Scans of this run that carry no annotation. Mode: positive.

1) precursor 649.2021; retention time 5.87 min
m/z;RA [%]
337.1029;100
338.1058;13
335.0888;10

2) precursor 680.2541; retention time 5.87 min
m/z;RA [%]
365.1345;100
337.1039;47
366.1379;27
338.1058;10
367.1424;5
367.1136;4
335.0829;3

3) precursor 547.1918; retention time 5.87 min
m/z;RA [%]
337.1028;100
338.1058;21
233.0747;15
335.0852;9
545.3393;4
339.1131;3
305.1961;3
335.2216;2
125.0976;2
227.1306;2
267.0608;2
471.3083;2

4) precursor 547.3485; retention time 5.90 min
m/z;RA [%]
337.1032;100
338.1043;14
233.0778;10
545.3459;6
339.1018;4
97.0981;3
234.0819;3
369.2286;3
387.2384;3
125.0903;3
171.1034;2
245.1303;2
279.1583;2

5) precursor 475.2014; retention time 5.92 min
m/z;RA [%]
149.0560;100
355.1709;23
361.1201;21
261.1078;17
295.1450;14
233.0732;13
105.0288;13
475.2054;12
415.1786;11
257.0934;10
150.0596;9
159.0629;9
149.0300;8
429.3429;7

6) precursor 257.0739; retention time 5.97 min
m/z;RA [%]
105.0283;100
163.0728;39
158.0225;11
181.0349;10
143.9645;10
177.1289;10
197.0140;10
235.9330;9
72.0731;8
161.0929;8
199.0408;8
206.1211;7
227.0504;7
128.0172;7

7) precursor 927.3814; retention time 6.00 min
m/z;RA [%]
927.3791;100
867.3699;16
923.0142;14
868.3705;10
141.0658;8
613.2936;7
337.1088;6
366.2177;6
485.2444;5
233.0732;5
869.3634;5
924.0402;5
807.3511;5
923.9894;4

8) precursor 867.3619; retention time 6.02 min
m/z;RA [%]
867.3590;100
369.0845;11
807.3558;10
808.3358;10
327.2044;9
121.0981;8
454.2442;7
545.2758;6
305.1889;6
404.9389;6
627.3034;6
99.0755;6
577.2906;6
433.2567;6

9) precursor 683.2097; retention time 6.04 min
m/z;RA [%]
337.1028;100
217.0444;42
338.1049;32
369.0901;27
365.1310;15
366.1349;13
365.1011;9
370.0956;6
335.2178;5
218.0468;5
337.2321;5
149.0558;4
339.1070;4
367.1076;3

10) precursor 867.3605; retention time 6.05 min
m/z;RA [%]
867.3615;100
808.3481;8
807.3686;8
425.2321;6
367.2144;6
305.1899;6
109.0601;5
747.3542;4
429.2523;4
778.2748;4
453.1861;4
653.3547;3
141.0798;3
247.1222;3

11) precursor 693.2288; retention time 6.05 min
m/z;RA [%]
337.1008;100
379.1143;20
338.1086;20
365.1301;12
335.2173;7
369.0882;6
381.1172;5
381.2229;4
365.0886;4
366.1337;4
339.1104;4
336.2170;4
233.0789;3
149.0564;3

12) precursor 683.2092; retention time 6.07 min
m/z;RA [%]
337.1027;100
365.1325;44
366.1386;37
338.1068;32
217.0451;17
437.1896;15
365.0966;11
366.1003;11
369.0924;10
149.0581;9
367.1415;9
337.2316;8
335.2190;7
338.2343;4

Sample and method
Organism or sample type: Homo sapiens
MS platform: maXis
Study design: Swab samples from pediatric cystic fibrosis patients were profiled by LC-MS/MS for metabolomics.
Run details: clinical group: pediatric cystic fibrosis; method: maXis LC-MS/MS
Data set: Pediatric CF samples
